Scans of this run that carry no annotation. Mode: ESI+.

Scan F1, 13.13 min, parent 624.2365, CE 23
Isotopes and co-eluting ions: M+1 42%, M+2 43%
m/z | intensité
:--- | :---
174.127 | 31
202.078 | 100
381.728 | 28
585.343 | 29

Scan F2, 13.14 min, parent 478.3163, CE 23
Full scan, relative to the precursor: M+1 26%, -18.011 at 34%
m/z | intensité
:--- | :---
74.046 | 21
80.924 | 21
81.963 | 21
202.078 | 100
218.190 | 20
234.064 | 21
281.901 | 21
370.329 | 21
416.277 | 21
416.910 | 22
439.408 | 23

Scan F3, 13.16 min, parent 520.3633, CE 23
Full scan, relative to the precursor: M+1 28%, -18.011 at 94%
m/z | intensité
:--- | :---
98.007 | 28
155.850 | 33
202.078 | 100
314.108 | 34
384.328 | 31
402.442 | 38

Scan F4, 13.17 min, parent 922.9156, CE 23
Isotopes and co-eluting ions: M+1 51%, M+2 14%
m/z | intensité
:--- | :---
102.128 | 100
202.078 | 7

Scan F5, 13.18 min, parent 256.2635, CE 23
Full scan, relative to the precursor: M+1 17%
m/z | intensité
:--- | :---
256.263 | 100

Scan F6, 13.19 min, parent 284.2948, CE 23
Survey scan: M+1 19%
m/z | intensité
:--- | :---
202.078 | 1
284.295 | 100

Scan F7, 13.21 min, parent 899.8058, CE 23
m/z | intensité
:--- | :---
202.078 | 2
579.537 | 1
584.564 | 4
598.583 | 3
599.501 | 3
600.506 | 3
601.517 | 6
602.522 | 6
603.530 | 2
612.598 | 9
615.531 | 1
626.609 | 1
629.550 | 3
899.804 | 100

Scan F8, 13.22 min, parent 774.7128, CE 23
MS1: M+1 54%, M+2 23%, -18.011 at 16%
m/z | intensité
:--- | :---
161.118 | 25
173.881 | 20
174.074 | 23
184.073 | 100
186.813 | 18
202.078 | 36
217.098 | 19
369.351 | 50
371.032 | 20
405.472 | 19
765.846 | 24

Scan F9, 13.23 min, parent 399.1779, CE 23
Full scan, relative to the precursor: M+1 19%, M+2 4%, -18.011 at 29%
m/z | intensité
:--- | :---
116.107 | 1
134.118 | 1
202.078 | 1
380.352 | 1
381.356 | 1
399.178 | 100

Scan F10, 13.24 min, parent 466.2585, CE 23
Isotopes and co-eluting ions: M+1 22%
m/z | intensité
:--- | :---
111.040 | 28
127.897 | 24
158.886 | 23
202.078 | 100
216.276 | 24
377.337 | 26
437.963 | 26

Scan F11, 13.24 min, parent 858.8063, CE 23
m/z | intensité
:--- | :---
102.128 | 100
202.077 | 78
290.012 | 17
363.685 | 18
468.997 | 20
749.540 | 17

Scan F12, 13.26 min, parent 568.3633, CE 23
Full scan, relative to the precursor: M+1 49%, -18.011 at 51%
m/z | intensité
:--- | :---
74.985 | 22
135.136 | 23
136.866 | 20
202.078 | 100
243.307 | 25
266.088 | 22
288.117 | 24
483.273 | 45

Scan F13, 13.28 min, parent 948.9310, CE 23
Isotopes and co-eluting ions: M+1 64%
m/z | intensité
:--- | :---
102.128 | 100
202.078 | 9
922.901 | 3

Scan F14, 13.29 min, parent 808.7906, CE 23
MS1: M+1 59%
m/z | intensité
:--- | :---
101.004 | 22
102.128 | 26
149.088 | 20
202.078 | 100
715.113 | 22

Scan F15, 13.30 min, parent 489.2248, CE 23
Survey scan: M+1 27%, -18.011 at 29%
m/z | intensité
:--- | :---
58.895 | 1
72.987 | 1
118.044 | 1
175.175 | 1
202.078 | 6
202.163 | 1
252.144 | 1
330.146 | 1
377.189 | 2
433.253 | 2
446.904 | 1
489.225 | 100

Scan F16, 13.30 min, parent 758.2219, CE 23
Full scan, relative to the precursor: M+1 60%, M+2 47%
m/z | intensité
:--- | :---
167.056 | 10
202.078 | 14
221.084 | 19
225.043 | 7
239.095 | 24
281.051 | 28
295.104 | 8
299.062 | 100
341.019 | 12
355.070 | 47
359.029 | 33
415.037 | 36
429.089 | 72
503.107 | 46

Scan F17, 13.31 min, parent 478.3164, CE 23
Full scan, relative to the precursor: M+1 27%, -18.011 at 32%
m/z | intensité
:--- | :---
70.908 | 19
84.974 | 18
155.039 | 19
202.078 | 100

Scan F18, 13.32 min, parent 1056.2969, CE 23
m/z | intensité
:--- | :---
202.077 | 45
221.085 | 36
223.064 | 18
225.043 | 17
239.096 | 19
281.052 | 16
295.104 | 16
299.062 | 36
355.070 | 100
356.071 | 46
357.068 | 23
429.089 | 43
430.091 | 28
431.087 | 16

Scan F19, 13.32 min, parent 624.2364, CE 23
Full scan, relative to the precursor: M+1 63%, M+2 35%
m/z | intensité
:--- | :---
81.082 | 24
202.078 | 100
234.966 | 25
418.837 | 21

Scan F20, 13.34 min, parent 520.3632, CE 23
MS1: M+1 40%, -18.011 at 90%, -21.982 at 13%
m/z | intensité
:--- | :---
102.035 | 25
193.233 | 23
202.078 | 100
218.052 | 28
300.064 | 30
434.508 | 24

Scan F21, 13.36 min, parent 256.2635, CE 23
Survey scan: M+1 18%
m/z | intensité
:--- | :---
202.078 | 1
256.263 | 100

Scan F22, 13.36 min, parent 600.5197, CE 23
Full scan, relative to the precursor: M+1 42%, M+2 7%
m/z | intensité
:--- | :---
127.882 | 20
133.086 | 27
177.112 | 27
194.093 | 20
202.078 | 100
477.052 | 19

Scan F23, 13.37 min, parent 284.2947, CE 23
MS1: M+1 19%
m/z | intensité
:--- | :---
202.077 | 1
284.295 | 100

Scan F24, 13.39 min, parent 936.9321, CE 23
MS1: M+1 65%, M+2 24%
m/z | intensité
:--- | :---
102.128 | 100
202.078 | 5

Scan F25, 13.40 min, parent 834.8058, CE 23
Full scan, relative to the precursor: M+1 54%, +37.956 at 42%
m/z | intensité
:--- | :---
102.128 | 54
144.131 | 16
202.078 | 63
221.086 | 22
299.064 | 21
301.062 | 17
355.070 | 100
356.071 | 66
357.069 | 62
383.456 | 15
747.493 | 52

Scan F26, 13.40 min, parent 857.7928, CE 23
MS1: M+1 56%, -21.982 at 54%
m/z | intensité
:--- | :---
202.078 | 2
203.083 | 1
302.367 | 1
420.452 | 1
565.559 | 1
857.793 | 100

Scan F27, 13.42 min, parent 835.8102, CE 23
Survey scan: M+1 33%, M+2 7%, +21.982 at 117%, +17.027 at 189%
m/z | intensité
:--- | :---
102.128 | 45
202.078 | 100
355.072 | 32
356.072 | 39
357.067 | 33
401.053 | 19
565.556 | 70
738.649 | 20

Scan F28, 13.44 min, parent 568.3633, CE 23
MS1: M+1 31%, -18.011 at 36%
m/z | intensité
:--- | :---
107.125 | 19
142.859 | 22
170.179 | 22
170.854 | 18
202.077 | 100
306.249 | 21
340.918 | 20
400.039 | 22

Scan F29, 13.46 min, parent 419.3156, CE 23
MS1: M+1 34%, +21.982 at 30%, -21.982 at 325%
m/z | intensité
:--- | :---
58.004 | 18
182.090 | 18
202.078 | 100
267.989 | 20
323.725 | 18
363.173 | 21
384.682 | 20
394.446 | 19
416.426 | 21

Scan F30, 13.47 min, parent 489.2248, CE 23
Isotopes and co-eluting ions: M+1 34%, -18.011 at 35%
m/z | intensité
:--- | :---
202.078 | 5
366.165 | 1
377.187 | 1
418.997 | 1
489.225 | 100

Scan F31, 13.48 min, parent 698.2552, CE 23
m/z | intensité
:--- | :---
102.128 | 87
202.078 | 100
221.084 | 25
239.095 | 39
295.103 | 34
299.062 | 25
327.389 | 19
369.122 | 38
392.103 | 21
397.332 | 29
481.423 | 31
509.455 | 44
537.488 | 33
595.767 | 22

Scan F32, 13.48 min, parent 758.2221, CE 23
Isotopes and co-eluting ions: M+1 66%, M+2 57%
m/z | intensité
:--- | :---
149.045 | 10
167.056 | 9
184.074 | 7
202.078 | 14
221.085 | 14
225.043 | 10
239.095 | 21
281.050 | 29
299.062 | 100
355.070 | 43
359.029 | 35
415.036 | 36
429.088 | 53
503.108 | 57

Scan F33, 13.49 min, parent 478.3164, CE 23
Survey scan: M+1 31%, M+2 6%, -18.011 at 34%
m/z | intensité
:--- | :---
138.974 | 25
197.828 | 29
202.078 | 100
226.806 | 31
287.883 | 28
356.078 | 28
469.389 | 31

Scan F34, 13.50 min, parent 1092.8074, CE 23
m/z | intensité
:--- | :---
202.078 | 46
221.085 | 29
223.064 | 15
225.044 | 19
239.095 | 38
281.052 | 25
295.105 | 15
299.062 | 54
355.070 | 100
356.070 | 34
359.028 | 23
429.088 | 52
430.089 | 15
641.378 | 12

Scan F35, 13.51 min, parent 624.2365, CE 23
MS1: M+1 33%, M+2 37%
m/z | intensité
:--- | :---
202.077 | 100
295.103 | 46
379.805 | 37
468.554 | 33

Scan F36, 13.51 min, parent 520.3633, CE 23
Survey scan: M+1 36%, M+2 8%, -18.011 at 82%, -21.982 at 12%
m/z | intensité
:--- | :---
115.070 | 22
143.992 | 20
161.997 | 25
163.187 | 22
202.078 | 100
205.228 | 23

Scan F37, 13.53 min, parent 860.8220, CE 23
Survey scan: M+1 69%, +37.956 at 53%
m/z | intensité
:--- | :---
102.128 | 100
186.945 | 8
202.078 | 24
251.154 | 8
309.756 | 8
488.339 | 8
493.787 | 7
574.755 | 8
646.914 | 8
757.392 | 8

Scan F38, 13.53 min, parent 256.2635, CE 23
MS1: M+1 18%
m/z | intensité
:--- | :---
256.263 | 100

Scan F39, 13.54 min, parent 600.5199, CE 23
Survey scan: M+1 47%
m/z | intensité
:--- | :---
133.085 | 16
198.034 | 18
202.078 | 100
271.892 | 19
322.019 | 17
474.071 | 18

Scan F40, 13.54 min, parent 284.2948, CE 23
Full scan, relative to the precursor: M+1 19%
m/z | intensité
:--- | :---
202.078 | 1
284.295 | 100

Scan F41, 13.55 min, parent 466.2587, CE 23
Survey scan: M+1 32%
m/z | intensité
:--- | :---
74.933 | 30
78.967 | 30
81.936 | 33
157.833 | 35
202.078 | 100
221.899 | 35
381.169 | 47
404.172 | 29

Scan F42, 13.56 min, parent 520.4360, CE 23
m/z | intensité
:--- | :---
56.524 | 20
59.194 | 16
61.481 | 17
71.582 | 17
71.686 | 18
72.600 | 17
87.216 | 17
145.678 | 19
198.345 | 22
202.078 | 100
217.293 | 18
218.638 | 18
257.028 | 18

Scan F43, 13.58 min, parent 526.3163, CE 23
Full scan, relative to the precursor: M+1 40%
m/z | intensité
:--- | :---
89.060 | 36
114.879 | 31
124.049 | 26
127.930 | 26
155.064 | 25
163.034 | 27
202.078 | 88
242.966 | 32
286.323 | 29
292.909 | 25
327.202 | 49
441.225 | 100
500.308 | 32

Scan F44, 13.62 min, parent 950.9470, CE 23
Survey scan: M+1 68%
m/z | intensité
:--- | :---
102.128 | 100
157.132 | 5
202.078 | 17
205.826 | 5
267.989 | 5
333.651 | 5
337.402 | 6
538.660 | 5
645.107 | 6
772.375 | 5
790.949 | 6
830.633 | 5

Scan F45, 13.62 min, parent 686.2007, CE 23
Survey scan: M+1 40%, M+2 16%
m/z | intensité
:--- | :---
202.078 | 18
221.084 | 12
239.095 | 11
355.070 | 23
356.071 | 17
357.068 | 29
359.030 | 13
360.029 | 12
361.028 | 20
429.089 | 45
430.088 | 23
431.087 | 100
565.518 | 10
686.201 | 12

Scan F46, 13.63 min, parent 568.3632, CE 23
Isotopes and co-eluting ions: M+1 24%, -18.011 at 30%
m/z | intensité
:--- | :---
111.082 | 21
202.078 | 100
211.782 | 21
237.756 | 19
353.759 | 19
403.091 | 22
483.271 | 53
489.897 | 20

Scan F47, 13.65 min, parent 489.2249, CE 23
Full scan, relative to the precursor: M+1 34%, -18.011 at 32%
m/z | intensité
:--- | :---
74.076 | 1
75.911 | 1
202.078 | 5
230.110 | 1
266.176 | 1
269.238 | 1
433.251 | 2
447.361 | 1
489.225 | 100

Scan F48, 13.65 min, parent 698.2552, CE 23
m/z | intensité
:--- | :---
102.128 | 100
105.900 | 13
127.979 | 15
202.078 | 56
215.166 | 14
221.084 | 19
239.095 | 33
295.103 | 42
299.061 | 16
369.122 | 38
481.426 | 16
497.485 | 14
509.457 | 50
529.844 | 15

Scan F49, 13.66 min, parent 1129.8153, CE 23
m/z | intensité
:--- | :---
202.078 | 27
221.085 | 40
223.064 | 14
239.095 | 33
281.052 | 24
299.062 | 28
355.070 | 100
356.072 | 40
357.068 | 29
359.028 | 22
371.100 | 26
429.089 | 71
430.090 | 26
503.107 | 19

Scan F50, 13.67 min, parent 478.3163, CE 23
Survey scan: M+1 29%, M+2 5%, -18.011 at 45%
m/z | intensité
:--- | :---
71.069 | 16
202.078 | 100
205.883 | 15
222.068 | 20
271.255 | 16
292.936 | 13
377.231 | 16
379.269 | 19

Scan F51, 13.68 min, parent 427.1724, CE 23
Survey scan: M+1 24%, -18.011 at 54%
m/z | intensité
:--- | :---
53.917 | 2
71.089 | 2
112.140 | 2
202.078 | 8
342.704 | 2
427.173 | 100

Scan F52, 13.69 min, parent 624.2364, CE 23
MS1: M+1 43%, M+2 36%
m/z | intensité
:--- | :---
202.078 | 100
244.301 | 35
281.743 | 31
295.104 | 31
358.332 | 29
420.137 | 32
425.209 | 31
450.899 | 30

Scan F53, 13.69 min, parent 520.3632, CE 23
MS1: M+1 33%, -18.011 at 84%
m/z | intensité
:--- | :---
58.895 | 16
136.170 | 18
202.078 | 100
245.113 | 19

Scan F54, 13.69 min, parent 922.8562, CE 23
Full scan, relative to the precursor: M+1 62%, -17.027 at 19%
m/z | intensité
:--- | :---
101.921 | 7
102.128 | 14
105.858 | 7
201.165 | 13
202.077 | 43
225.807 | 8
367.336 | 9
621.576 | 8
623.575 | 100
635.592 | 8
649.592 | 40
747.416 | 8

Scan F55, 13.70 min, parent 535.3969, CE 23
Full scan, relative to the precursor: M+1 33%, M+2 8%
m/z | intensité
:--- | :---
77.074 | 1
169.032 | 2
202.078 | 8
209.117 | 2
281.052 | 2
292.892 | 1
299.061 | 4
315.057 | 1
346.025 | 1
535.396 | 100

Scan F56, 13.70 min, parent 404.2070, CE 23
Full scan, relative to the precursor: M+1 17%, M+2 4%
m/z | intensité
:--- | :---
69.010 | 26
148.867 | 25
185.100 | 24
202.078 | 100

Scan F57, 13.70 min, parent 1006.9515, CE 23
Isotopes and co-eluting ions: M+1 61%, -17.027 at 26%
m/z | intensité
:--- | :---
109.880 | 27
140.031 | 28
167.815 | 26
202.078 | 100
254.743 | 24
440.884 | 25
627.826 | 24
791.903 | 26

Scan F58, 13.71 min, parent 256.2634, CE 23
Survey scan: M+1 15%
m/z | intensité
:--- | :---
256.185 | 1
256.263 | 100

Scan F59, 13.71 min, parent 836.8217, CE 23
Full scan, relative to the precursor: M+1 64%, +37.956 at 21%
m/z | intensité
:--- | :---
102.128 | 100
168.090 | 15
202.078 | 99
223.813 | 15
251.163 | 20
357.068 | 24
696.140 | 19
802.047 | 18

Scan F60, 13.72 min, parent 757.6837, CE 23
m/z | intensité
:--- | :---
149.045 | 2
202.078 | 2
221.084 | 2
239.094 | 3
281.051 | 5
299.062 | 13
341.018 | 2
355.070 | 5
359.028 | 5
389.339 | 18
415.037 | 5
429.089 | 9
503.106 | 7
757.683 | 100

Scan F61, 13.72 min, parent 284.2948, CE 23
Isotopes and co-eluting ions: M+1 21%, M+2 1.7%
m/z | intensité
:--- | :---
202.078 | 1
284.295 | 100

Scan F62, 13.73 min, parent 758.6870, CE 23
m/z | intensité
:--- | :---
239.095 | 4
281.051 | 9
299.062 | 20
300.063 | 4
355.070 | 10
359.029 | 8
389.339 | 10
390.343 | 9
415.037 | 10
429.089 | 14
430.089 | 5
503.107 | 9
504.108 | 4
758.686 | 100

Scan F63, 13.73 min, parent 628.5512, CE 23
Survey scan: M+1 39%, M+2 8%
m/z | intensité
:--- | :---
133.086 | 26
202.078 | 100
218.983 | 21
236.027 | 22
256.049 | 24
389.015 | 24

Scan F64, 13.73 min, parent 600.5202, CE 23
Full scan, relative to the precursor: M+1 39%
m/z | intensité
:--- | :---
133.970 | 25
152.034 | 17
159.866 | 20
162.987 | 21
202.078 | 100
220.783 | 24
271.219 | 19
288.818 | 19
315.002 | 22
317.111 | 20
466.253 | 22
516.978 | 21

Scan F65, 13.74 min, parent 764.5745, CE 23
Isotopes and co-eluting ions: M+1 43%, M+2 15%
m/z | intensité
:--- | :---
85.101 | 5
102.128 | 100
129.043 | 4
134.975 | 4
137.843 | 4
165.086 | 5
184.074 | 4
202.078 | 16
316.992 | 4
365.863 | 5
523.641 | 4
607.392 | 14
663.453 | 19
741.778 | 5

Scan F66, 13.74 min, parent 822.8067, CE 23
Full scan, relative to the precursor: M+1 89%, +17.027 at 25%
m/z | intensité
:--- | :---
89.007 | 28
122.906 | 26
161.715 | 28
202.078 | 100
264.490 | 26
448.594 | 32

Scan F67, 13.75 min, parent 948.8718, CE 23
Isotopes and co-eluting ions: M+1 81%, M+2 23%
m/z | intensité
:--- | :---
102.128 | 8
157.928 | 3
202.078 | 15
272.034 | 4
367.338 | 6
649.591 | 100

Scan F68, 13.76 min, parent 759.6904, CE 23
m/z | intensité
:--- | :---
202.078 | 9
281.051 | 14
299.062 | 42
300.063 | 18
355.070 | 15
356.070 | 11
359.028 | 13
415.038 | 8
416.037 | 13
429.090 | 15
430.089 | 19
503.107 | 9
504.107 | 14
759.692 | 100

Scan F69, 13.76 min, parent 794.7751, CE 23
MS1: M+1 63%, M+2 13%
m/z | intensité
:--- | :---
194.489 | 18
202.078 | 100
209.116 | 19
220.643 | 21
358.687 | 19

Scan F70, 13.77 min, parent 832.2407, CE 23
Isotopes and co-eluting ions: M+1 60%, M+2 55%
m/z | intensité
:--- | :---
154.173 | 7
202.078 | 39
221.085 | 7
225.043 | 8
239.095 | 19
248.089 | 7
281.051 | 18
299.062 | 33
355.070 | 100
359.030 | 8
415.038 | 8
429.089 | 11
503.105 | 11
510.863 | 7

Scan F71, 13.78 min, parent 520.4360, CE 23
m/z | intensité
:--- | :---
59.899 | 19
202.078 | 100
264.140 | 18
264.165 | 15
433.769 | 20

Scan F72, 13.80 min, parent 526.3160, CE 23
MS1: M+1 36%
m/z | intensité
:--- | :---
58.066 | 21
65.884 | 22
71.876 | 21
133.086 | 27
177.113 | 24
202.078 | 100
244.073 | 22
320.945 | 20
327.201 | 24
401.899 | 22
426.808 | 24
441.224 | 73

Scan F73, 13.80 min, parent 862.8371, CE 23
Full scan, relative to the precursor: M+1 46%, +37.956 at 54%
m/z | intensité
:--- | :---
102.128 | 80
202.078 | 100
261.189 | 22
270.999 | 19
475.081 | 19
681.273 | 24
842.374 | 24

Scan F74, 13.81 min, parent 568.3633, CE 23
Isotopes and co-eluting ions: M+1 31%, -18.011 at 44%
m/z | intensité
:--- | :---
202.078 | 100
371.004 | 26
426.782 | 22
483.271 | 57

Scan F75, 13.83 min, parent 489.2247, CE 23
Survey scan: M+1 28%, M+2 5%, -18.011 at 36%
m/z | intensité
:--- | :---
69.088 | 1
136.906 | 1
195.805 | 1
202.078 | 4
203.882 | 1
377.189 | 3
400.986 | 1
433.251 | 2
489.225 | 100

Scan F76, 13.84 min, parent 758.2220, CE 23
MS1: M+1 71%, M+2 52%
m/z | intensité
:--- | :---
149.045 | 12
167.056 | 10
202.078 | 14
221.085 | 11
239.095 | 26
281.051 | 26
295.104 | 10
299.062 | 100
341.018 | 12
355.070 | 47
359.028 | 42
415.037 | 37
429.089 | 57
503.107 | 62

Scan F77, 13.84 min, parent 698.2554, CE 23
m/z | intensité
:--- | :---
76.011 | 19
102.128 | 82
134.026 | 19
202.078 | 100
221.084 | 42
239.096 | 38
295.104 | 59
369.123 | 37
501.203 | 19
509.459 | 62
530.994 | 20
537.488 | 41
565.681 | 21
690.222 | 19

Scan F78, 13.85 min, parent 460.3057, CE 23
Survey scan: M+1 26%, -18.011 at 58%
m/z | intensité
:--- | :---
202.078 | 100
311.798 | 26
329.275 | 23
453.126 | 22
460.305 | 24

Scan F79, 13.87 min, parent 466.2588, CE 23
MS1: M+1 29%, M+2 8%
m/z | intensité
:--- | :---
51.991 | 20
202.077 | 100
203.881 | 20
398.759 | 20

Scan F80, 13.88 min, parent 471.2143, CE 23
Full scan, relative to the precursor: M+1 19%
m/z | intensité
:--- | :---
99.900 | 3
202.078 | 14
237.133 | 4
255.283 | 3
471.214 | 100

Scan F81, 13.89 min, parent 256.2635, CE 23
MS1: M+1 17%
m/z | intensité
:--- | :---
256.186 | 1
256.263 | 100

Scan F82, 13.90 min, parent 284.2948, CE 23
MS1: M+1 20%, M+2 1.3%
m/z | intensité
:--- | :---
202.078 | 1
284.295 | 100

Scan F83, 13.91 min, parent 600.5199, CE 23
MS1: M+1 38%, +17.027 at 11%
m/z | intensité
:--- | :---
97.109 | 26
202.078 | 100
342.759 | 34
415.255 | 36
515.332 | 30
545.799 | 32
591.240 | 26

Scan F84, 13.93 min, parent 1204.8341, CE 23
m/z | intensité
:--- | :---
202.078 | 29
221.085 | 37
225.043 | 22
239.095 | 41
281.051 | 20
295.104 | 25
299.062 | 37
300.062 | 12
355.071 | 100
356.072 | 30
357.069 | 25
429.089 | 44
430.090 | 26
431.087 | 18

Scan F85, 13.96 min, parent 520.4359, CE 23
m/z | intensité
:--- | :---
78.097 | 24
78.101 | 21
88.116 | 23
170.172 | 22
202.078 | 100
291.790 | 23
440.017 | 21

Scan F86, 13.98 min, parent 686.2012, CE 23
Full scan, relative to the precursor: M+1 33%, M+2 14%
m/z | intensité
:--- | :---
202.078 | 18
225.043 | 9
341.019 | 6
355.070 | 40
356.071 | 19
357.068 | 30
359.029 | 23
360.029 | 12
361.026 | 30
429.089 | 49
430.091 | 36
431.087 | 100
588.500 | 6
686.199 | 17

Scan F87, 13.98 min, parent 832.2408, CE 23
m/z | intensité
:--- | :---
91.109 | 6
91.933 | 7
202.078 | 19
203.081 | 7
221.085 | 11
239.095 | 12
281.051 | 11
295.104 | 9
299.062 | 21
355.070 | 100
359.028 | 9
415.036 | 12
429.089 | 17
503.109 | 10

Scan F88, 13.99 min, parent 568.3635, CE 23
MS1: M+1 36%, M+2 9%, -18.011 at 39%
m/z | intensité
:--- | :---
93.108 | 20
116.997 | 20
131.125 | 21
202.077 | 100
279.872 | 20
291.817 | 23
384.229 | 21
409.116 | 23
483.272 | 75

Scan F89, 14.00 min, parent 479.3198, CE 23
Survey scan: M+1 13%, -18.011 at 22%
m/z | intensité
:--- | :---
71.065 | 22
91.043 | 26
139.931 | 24
202.078 | 100
411.425 | 27

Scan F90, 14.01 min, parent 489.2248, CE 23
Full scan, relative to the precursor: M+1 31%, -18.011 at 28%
m/z | intensité
:--- | :---
54.993 | 1
61.994 | 1
78.100 | 1
190.776 | 1
202.077 | 6
243.302 | 1
377.188 | 3
433.249 | 2
489.225 | 100

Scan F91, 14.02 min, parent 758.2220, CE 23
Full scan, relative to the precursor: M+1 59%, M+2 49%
m/z | intensité
:--- | :---
149.045 | 11
184.074 | 11
202.078 | 13
221.085 | 12
225.043 | 11
239.095 | 13
281.051 | 24
299.062 | 100
341.019 | 12
355.070 | 38
359.028 | 37
415.037 | 46
429.089 | 56
503.107 | 48

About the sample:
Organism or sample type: Homo sapiens
Instrument: Thermo Orbitrap Exploris 240
Time: 24 hours post infection
Strain: HFF-hTERT fibroblasts
Material: cultured fibroblast cells
Treatment: HCMV infection (TB40/E-GFP)
Run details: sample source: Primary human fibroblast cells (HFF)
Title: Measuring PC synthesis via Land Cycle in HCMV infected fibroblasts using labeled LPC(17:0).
